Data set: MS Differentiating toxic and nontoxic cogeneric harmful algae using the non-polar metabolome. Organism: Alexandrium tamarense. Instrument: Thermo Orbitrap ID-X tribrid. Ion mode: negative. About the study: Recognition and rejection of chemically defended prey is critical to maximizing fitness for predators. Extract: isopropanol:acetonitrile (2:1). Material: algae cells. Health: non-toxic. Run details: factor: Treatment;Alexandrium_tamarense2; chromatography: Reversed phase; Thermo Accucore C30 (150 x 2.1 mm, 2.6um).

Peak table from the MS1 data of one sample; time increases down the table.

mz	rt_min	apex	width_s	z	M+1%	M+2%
1009.555	4.71	1.7e5	5	1	76	-
566.478	4.72	4.1e5	4	-	-	-
673.614	4.72	1.9e5	4	-	-	-
669.437	4.73	3.1e5	5	-	-	-
754.563	4.73	2.6e5	5	1	72	-
1365.057	4.73	2.3e5	3	-	-	-
1123.879	4.73	1.8e5	3	1	75	-
646.472	4.74	5.0e5	6	1	49	-
704.547	4.74	2.4e5	6	-	-	-
959.912	4.74	2.2e5	4	-	-	-
507.443	4.74	1.8e5	6	-	-	-
829.521	4.75	2.7e5	3	-	-	-
937.611	4.75	2.5e5	5	1	55	-
737.665	4.75	1.7e5	5	-	-	-
611.446	4.76	8.8e5	6	1	35	-
523.474	4.77	9.2e5	13	-	-	-
487.441	4.78	9.4e5	6	1	27	34
867.545	4.78	3.1e5	6	1	55	-
565.456	4.78	3.0e5	4	-	-	-
1085.945	4.78	2.4e5	4	1	80	-
173.435	4.78	2.4e5	15	-	-	-
823.482	4.78	2.3e5	6	1	64	-
681.631	4.78	1.7e5	13	-	-	-
822.691	4.78	1.6e5	30	-	-	-
924.657	4.79	8.7e5	6	1	63	23
699.476	4.79	7.4e5	5	1	46	-
855.537	4.79	3.6e5	6	-	-	-
963.627	4.79	3.0e5	5	1	55	-
789.529	4.79	2.3e5	4	1	44	-
514.460	4.79	2.0e5	7	-	-	-
654.531	4.80	4.7e5	6	1	47	-
633.473	4.80	4.3e5	5	1	50	-
686.477	4.80	3.1e5	5	1	42	47
612.449	4.80	2.2e5	4	-	-	-
1326.977	4.80	1.8e5	6	-	-	-
676.484	4.80	9.5e5	6	-	-	-
684.524	4.80	4.7e5	9	1	41	-
627.465	4.80	3.1e5	5	-	-	-
841.656	4.80	2.9e5	7	1	52	-
1249.942	4.80	1.8e5	5	1	79	35
672.488	4.80	1.8e5	5	-	-	-
752.516	4.81	5.7e5	6	-	-	-
524.478	4.81	3.8e5	12	-	-	-
589.556	4.81	3.4e5	7	1	38	-
917.544	4.81	2.8e5	4	1	46	-
830.592	4.81	2.2e5	5	1	51	-
844.595	4.81	2.0e5	4	-	-	-
817.729	4.81	1.9e5	28	-	-	-
975.956	4.82	4.9e5	4	1	78	-
745.468	4.82	2.9e5	5	1	42	-
769.547	4.82	2.5e5	7	1	54	-
581.515	4.82	2.3e5	11	-	-	-
820.317	4.82	2.1e5	4	-	-	-
1124.661	4.82	1.9e5	5	1	84	-
737.667	4.82	1.7e5	7	-	-	-
843.527	4.83	7.7e5	4	1	58	13
842.555	4.83	6.7e5	4	1	46	-
493.464	4.83	6.6e5	8	1	39	-
693.640	4.83	6.2e5	7	1	46	15
979.667	4.83	2.5e5	3	1	62	-
1111.961	4.83	2.0e5	3	-	-	-
661.614	4.84	1.3e6	6	1	57	10
636.521	4.84	8.9e5	6	1	52	-
663.629	4.84	8.8e5	7	1	51	11
581.457	4.84	8.7e5	4	1	43	-
659.489	4.84	8.3e5	4	1	45	-
791.652	4.84	5.7e5	4	1	46	-
779.547	4.84	5.1e5	6	1	61	21
649.460	4.84	2.1e5	4	-	-	-
549.490	4.85	8.1e5	6	-	-	-
705.640	4.85	6.1e5	17	1	58	15
895.646	4.85	2.2e5	7	1	69	-
723.651	4.85	2.0e5	8	-	-	-
1275.958	4.85	2.0e5	5	1	97	-
677.515	4.86	3.8e5	4	1	48	-
689.500	4.86	3.2e5	5	1	39	-
593.587	4.86	2.9e5	8	-	-	-
733.672	4.86	2.9e5	12	-	-	-
771.484	4.87	3.1e5	5	1	58	-
655.515	4.87	3.1e5	6	1	50	-
773.467	4.87	1.8e5	6	-	-	-
903.582	4.88	9.5e5	4	1	60	17
825.566	4.88	5.6e5	4	1	51	33
1301.974	4.88	2.5e5	4	1	88	38
989.469	4.88	2.2e5	6	1	77	36
580.494	4.88	1.7e5	4	-	-	-
425.400	4.88	1.6e5	7	-	-	-
785.536	4.89	4.8e5	4	1	53	-
829.544	4.89	4.1e5	4	1	80	-
845.687	4.89	3.3e5	5	1	67	-
899.514	4.89	2.0e5	3	1	42	-
949.572	4.89	1.9e5	3	-	-	-
299.099	4.91	3.8e5	27	-	-	-
775.508	4.91	2.3e5	6	-	-	-
750.529	4.92	5.5e5	5	1	38	-
606.510	4.92	2.8e5	6	1	35	-
810.276	4.93	4.8e5	4	1	40	-
625.552	4.93	2.9e5	4	1	30	-
624.520	4.94	4.3e5	5	1	47	-
159.975	4.94	3.7e5	6	-	-	-
627.465	4.95	2.3e5	7	1	44	-
609.473	4.95	1.6e5	4	-	-	-
652.484	4.96	7.5e5	5	-	-	-
1201.943	4.96	2.4e5	3	1	67	-
983.539	4.97	2.1e5	4	1	64	-
829.522	4.97	1.9e5	5	1	55	-
692.547	4.98	2.9e5	4	1	57	-
666.531	4.98	2.4e5	6	-	-	-
923.525	4.98	2.2e5	6	1	69	-
673.460	4.98	2.0e5	8	-	-	-
1033.555	4.98	1.7e5	4	1	85	-
699.476	4.99	4.4e5	5	1	49	30
680.628	4.99	4.2e5	15	-	-	-
703.563	4.99	2.1e5	5	-	-	-
580.494	5.00	1.3e6	6	1	38	9
855.537	5.00	9.2e5	6	1	55	12
791.652	5.00	2.5e5	5	-	-	-
830.637	5.00	2.1e5	5	1	54	-
709.505	5.01	5.5e5	7	-	-	-
683.489	5.01	3.8e5	7	1	51	-
654.531	5.01	1.7e5	6	1	45	-
649.614	5.02	1.1e6	20	1	45	-
679.624	5.02	9.2e5	32	-	-	-
752.516	5.02	3.3e5	5	-	-	-
694.644	5.02	3.1e5	14	1	19	-
755.596	5.03	1.8e5	7	-	-	-
733.708	5.03	1.7e5	21	-	-	-
623.589	5.04	3.0e5	14	-	-	-
710.508	5.04	2.7e5	7	1	37	-
814.561	5.04	2.5e5	6	1	58	-
955.667	5.04	2.1e5	6	1	76	-
629.500	5.04	2.0e5	6	1	40	-
843.672	5.04	2.0e5	7	1	56	-
563.504	5.05	8.5e5	9	1	45	-
728.500	5.05	7.5e5	6	1	19	-
662.617	5.05	4.1e5	11	-	-	-
706.563	5.05	4.0e5	4	1	55	-
739.516	5.05	1.9e5	11	-	-	-
508.483	5.05	1.6e5	12	-	-	-
663.630	5.06	8.0e5	13	1	52	-
735.651	5.06	3.7e5	17	-	-	-
726.500	5.06	3.5e5	7	-	-	-
1326.976	5.06	1.8e5	4	-	-	-
789.698	5.06	1.7e5	13	1	51	-
771.484	5.07	5.0e5	6	1	50	-
675.630	5.07	4.1e5	9	1	44	-
649.460	5.07	3.1e5	2	-	-	-
1327.974	5.07	3.1e5	3	1	59	29
999.534	5.07	2.1e5	4	1	61	-
707.656	5.07	2.0e5	9	1	64	-
821.724	5.07	1.6e5	14	-	-	-
493.463	5.08	4.3e5	6	-	-	-
677.584	5.08	3.5e5	5	1	55	-
248.961	5.08	2.6e5	8	-	-	-
996.571	5.08	1.8e5	4	-	-	-
659.489	5.09	1.1e6	4	1	48	-
1301.974	5.09	4.7e5	5	1	81	40
1273.981	5.09	2.1e5	3	1	81	39
681.531	5.09	1.8e5	6	1	45	-
770.487	5.09	1.7e5	6	-	-	-
605.587	5.10	1.1e6	5	1	45	11
716.524	5.10	4.2e5	7	1	50	-
801.565	5.11	6.8e5	5	1	52	-
1005.683	5.11	4.3e5	4	1	70	-
818.592	5.11	3.3e5	4	1	46	-
607.603	5.11	3.1e5	7	1	42	-
755.547	5.11	1.9e5	4	1	62	-
651.520	5.11	1.8e5	4	1	41	-
1173.292	5.12	5.2e5	5	1	108	90
685.505	5.12	3.0e5	5	-	-	-
698.540	5.12	2.0e5	4	1	31	-
728.516	5.13	4.6e5	5	-	-	-
789.625	5.13	4.5e5	6	1	47	-
703.600	5.13	4.0e5	4	1	43	-
639.484	5.13	3.9e5	4	-	-	-
981.524	5.13	3.7e5	3	1	64	-
797.500	5.13	2.2e5	5	-	-	-
761.703	5.13	2.0e5	18	-	-	-
423.007	5.13	1.7e5	15	-	-	-
799.483	5.14	1.7e5	3	-	-	-
779.652	5.15	5.8e5	5	1	51	-
844.608	5.15	3.2e5	4	1	54	-
650.458	5.16	2.3e5	3	-	-	-
811.552	5.17	5.4e5	6	1	41	14
774.465	5.17	3.0e5	4	1	43	-
728.475	5.17	1.8e5	4	1	46	-
805.668	5.18	5.0e5	5	1	62	-
345.104	5.18	2.0e5	40	-	-	-
653.480	5.19	6.3e5	5	1	45	-
1227.670	5.19	5.4e5	7	1	77	-
855.559	5.19	3.5e5	4	1	58	-
1067.627	5.19	2.0e5	6	1	70	40
613.331	5.19	1.8e5	6	2	64	-
627.464	5.20	6.6e5	3	1	41	-
652.484	5.20	1.7e5	4	-	-	-
686.503	5.22	6.6e5	6	1	39	10
642.531	5.23	1.2e6	4	1	36	11
719.656	5.23	9.4e5	19	1	53	-
537.490	5.23	7.5e5	17	1	32	-
785.566	5.23	7.1e5	5	1	47	13
584.525	5.23	4.5e5	4	1	32	-
749.534	5.23	4.1e5	4	1	40	-
781.563	5.23	4.0e5	4	-	-	-
509.495	5.23	3.8e5	9	1	47	30
777.698	5.23	3.4e5	22	1	68	19
521.495	5.23	2.7e5	7	-	-	-
853.554	5.23	2.7e5	4	1	47	-
1253.974	5.24	7.8e5	5	1	89	37
1066.655	5.24	7.0e5	4	1	74	32
665.500	5.24	6.9e5	4	1	41	-
1279.973	5.24	5.8e5	4	1	70	30
577.520	5.24	5.6e5	11	1	40	-
1093.476	5.24	3.9e5	5	1	66	91
625.460	5.24	3.1e5	4	-	-	-
689.645	5.24	2.7e5	6	-	-	-
731.594	5.24	2.1e5	3	-	-	-
800.553	5.24	2.0e5	4	-	-	-
571.497	5.24	1.8e5	4	-	-	-
699.568	5.24	1.7e5	4	-	-	-
835.703	5.24	1.7e5	10	1	48	-
843.615	5.24	1.7e5	6	-	-	-
649.513	5.24	1.6e5	3	-	-	-
507.479	5.25	5.5e5	4	1	33	-
523.511	5.25	3.5e5	5	1	51	-
1116.612	5.25	3.3e5	7	-	-	-
845.630	5.25	3.0e5	5	-	-	-
565.520	5.25	2.7e5	5	1	45	-
1252.977	5.25	2.1e5	6	-	-	-
638.536	5.25	1.9e5	6	-	-	-
1225.981	5.26	3.8e5	3	1	100	40
855.636	5.26	2.3e5	4	1	50	-
667.515	5.26	1.7e5	4	-	-	-
580.494	5.26	1.7e5	4	-	-	-
563.504	5.27	3.3e5	7	-	-	-
1025.550	5.27	1.9e5	4	1	84	-
819.615	5.27	1.7e5	3	1	67	-
658.518	5.28	6.9e5	4	1	35	39
736.535	5.28	6.6e5	4	1	44	-
1115.609	5.28	3.2e5	6	-	-	-
622.541	5.28	3.2e5	4	1	50	-
1490.060	5.28	1.9e5	3	1	95	-
255.233	5.28	1.7e5	4	-	-	-
706.563	5.28	1.7e5	9	-	-	-
747.484	5.28	7.2e5	7	1	35	14
764.581	5.28	2.7e5	4	-	-	-
173.435	5.28	2.6e5	8	-	-	-
858.548	5.28	2.3e5	4	1	61	-
1626.111	5.28	1.8e5	4	1	108	75
782.525	5.29	8.0e5	4	1	47	12
1577.078	5.29	6.9e5	4	1	125	67
943.501	5.30	7.4e5	5	1	61	45
628.552	5.30	3.7e5	4	1	36	-
173.435	5.30	3.1e5	15	-	-	-
1699.092	5.30	2.5e5	6	1	141	80
1542.023	5.30	1.9e5	3	1	76	-
1501.108	5.30	1.9e5	3	1	51	-
1570.037	5.31	5.9e5	4	1	109	79
1067.507	5.31	4.1e5	4	1	86	48
1132.826	5.31	2.4e5	5	1	97	29
1725.108	5.32	6.5e5	3	1	91	75
704.515	5.33	3.3e5	4	-	-	-
1069.666	5.33	2.0e5	4	1	64	-
1089.505	5.33	1.9e5	5	1	57	-
705.512	5.34	6.8e5	5	1	57	-
801.565	5.34	4.0e5	4	1	66	-
1696.085	5.34	2.0e5	3	1	148	83
884.564	5.35	4.4e5	5	1	45	-
1479.043	5.35	3.2e5	3	1	94	67
664.309	5.35	2.2e5	4	-	-	-
1517.059	5.35	2.0e5	2	1	125	59
831.559	5.35	1.8e5	4	-	-	-
722.503	5.35	1.7e5	3	1	45	-
605.587	5.36	8.8e5	20	1	42	13
705.640	5.36	4.1e5	23	1	54	-
676.513	5.36	2.5e5	3	1	43	-
598.497	5.36	2.1e5	3	-	-	-
635.562	5.36	2.1e5	14	-	-	-
745.672	5.36	1.8e5	6	-	-	-
694.563	5.37	1.0e6	4	1	53	14
781.563	5.37	4.0e5	6	1	54	-
684.487	5.37	2.3e5	3	-	-	-
798.503	5.37	2.3e5	5	-	-	-
731.692	5.37	1.8e5	12	1	50	-
787.552	5.38	6.2e5	3	1	52	12
799.483	5.38	4.7e5	7	-	-	-
1354.005	5.38	4.4e5	5	1	94	44
905.652	5.38	3.9e5	5	1	57	-
691.624	5.38	2.7e5	13	-	-	-
560.481	5.38	2.3e5	4	1	40	-
647.598	5.38	1.8e5	15	-	-	-
789.698	5.38	1.7e5	14	-	-	-
800.626	5.39	9.4e5	5	1	50	17
775.558	5.39	5.2e5	5	1	50	12
667.515	5.39	3.5e5	4	1	36	-
947.678	5.39	3.4e5	7	1	84	26
1380.005	5.39	2.7e5	5	1	112	53
846.634	5.39	2.0e5	6	-	-	-
900.658	5.39	1.2e6	6	1	61	17
675.476	5.39	8.5e5	6	1	41	33
797.499	5.39	4.9e5	5	-	-	-
779.725	5.39	3.3e5	8	-	-	-
985.543	5.39	2.3e5	4	-	-	-
527.433	5.39	1.8e5	5	-	-	-
580.530	5.39	1.7e5	6	-	-	-
1121.934	5.40	5.0e5	3	1	72	40
1610.031	5.40	4.9e5	4	1	150	93
255.233	5.40	3.8e5	4	-	-	-
800.485	5.40	2.4e5	6	-	-	-
694.524	5.40	1.7e5	4	-	-	-
507.443	5.41	2.7e5	4	1	45	-
691.515	5.41	1.7e5	8	-	-	-
869.561	5.42	5.3e5	6	1	48	20
897.662	5.42	2.1e5	11	1	85	-
780.728	5.42	1.8e5	7	-	-	-
991.506	5.42	1.7e5	5	1	79	-
1291.884	5.43	9.2e5	4	1	118	58
1352.028	5.43	6.6e5	4	1	89	40
1007.865	5.43	3.7e5	6	1	86	27
1608.052	5.43	3.0e5	4	1	117	-
763.682	5.43	2.4e5	8	-	-	-
619.603	5.43	2.0e5	9	-	-	-
743.583	5.43	1.9e5	6	-	-	-
523.511	5.44	4.2e5	24	-	-	-
791.545	5.44	3.7e5	4	1	37	29
453.395	5.44	2.0e5	5	-	-	-
579.535	5.45	2.8e5	10	-	-	-
701.492	5.46	8.4e5	6	1	53	33
1378.044	5.46	8.0e5	6	1	83	50
367.358	5.46	7.5e5	6	1	22	-
1033.881	5.46	7.2e5	5	1	67	-
1634.067	5.46	6.5e5	5	1	121	83
467.284	5.46	5.9e5	6	1	27	-
952.547	5.46	4.4e5	8	1	68	18
900.621	5.46	3.7e5	5	1	43	-
858.595	5.47	2.5e5	4	1	51	-
1610.058	5.47	1.8e5	4	-	-	-
887.626	5.47	1.8e5	4	1	47	-
717.615	5.48	7.7e5	5	1	52	19
1381.025	5.48	1.8e5	6	1	51	-
825.498	5.49	4.9e5	7	1	59	21
1035.887	5.49	1.7e5	4	-	-	-
951.514	5.50	7.9e5	4	1	73	-
577.520	5.50	5.9e5	9	1	36	-
707.656	5.50	5.8e5	8	1	49	-
1761.116	5.50	2.9e5	4	1	63	45
1432.036	5.50	2.2e5	4	1	82	-
1406.037	5.50	2.0e5	4	1	90	71
1504.091	5.51	3.9e5	4	1	79	51
537.526	5.51	2.3e5	6	-	-	-
997.693	5.51	2.3e5	7	-	-	-
1630.138	5.51	2.0e5	3	1	110	-
803.714	5.51	1.9e5	15	-	-	-
1760.116	5.51	1.7e5	7	-	-	-
827.539	5.51	6.6e5	5	1	54	28
521.495	5.51	3.9e5	13	1	37	-
592.449	5.51	3.3e5	3	1	51	-
689.645	5.51	2.9e5	23	1	66	-
823.515	5.51	2.1e5	5	1	60	-
880.578	5.52	3.4e5	5	-	-	-
951.546	5.53	2.6e5	4	-	-	-
821.630	5.53	1.8e5	12	1	73	-
833.724	5.54	2.0e5	24	-	-	-
884.564	5.56	8.9e5	5	1	47	15
694.563	5.57	5.2e5	6	1	47	-
844.595	5.57	4.6e5	3	1	47	-
1891.093	5.58	2.8e5	3	1	76	63
1739.122	5.58	2.6e5	4	1	97	79
1035.532	5.58	2.2e5	4	1	72	-
1634.160	5.58	2.0e5	4	1	82	-
691.500	5.59	4.7e5	4	1	43	-
719.594	5.59	3.2e5	6	1	40	-
697.468	5.59	2.7e5	3	-	-	-
1153.942	5.60	7.5e5	3	1	63	25
953.529	5.60	6.8e5	6	1	79	19
1179.941	5.60	4.2e5	3	1	79	26
1152.946	5.60	1.7e5	3	-	-	-
628.484	5.61	1.3e6	5	1	20	-
789.565	5.61	6.6e5	4	1	31	-
757.563	5.61	3.2e5	6	1	66	-
745.599	5.61	1.7e5	5	1	60	-
787.594	5.62	4.9e5	4	1	35	-
1448.047	5.62	3.3e5	3	1	91	63
745.610	5.62	3.1e5	4	1	60	-
1088.664	5.62	1.8e5	8	-	-	-
585.473	5.63	3.4e5	4	1	35	-
535.474	5.63	4.4e5	5	1	37	-
981.524	5.63	1.8e5	9	-	-	-
591.535	5.64	4.3e5	8	1	39	-
1179.958	5.64	3.1e5	4	1	88	28
805.620	5.64	3.1e5	6	1	60	-
610.541	5.64	2.4e5	5	-	-	-
611.489	5.65	8.3e5	4	1	44	-
1860.379	5.65	5.8e5	3	1	109	84
735.687	5.65	2.7e5	3	-	-	-
997.693	5.65	2.4e5	4	1	72	-
593.551	5.65	2.4e5	10	1	39	-
881.652	5.65	2.1e5	6	1	82	-
654.500	5.66	1.3e6	6	-	-	-
942.660	5.66	4.1e5	7	1	59	31
1231.973	5.66	2.5e5	4	1	85	31
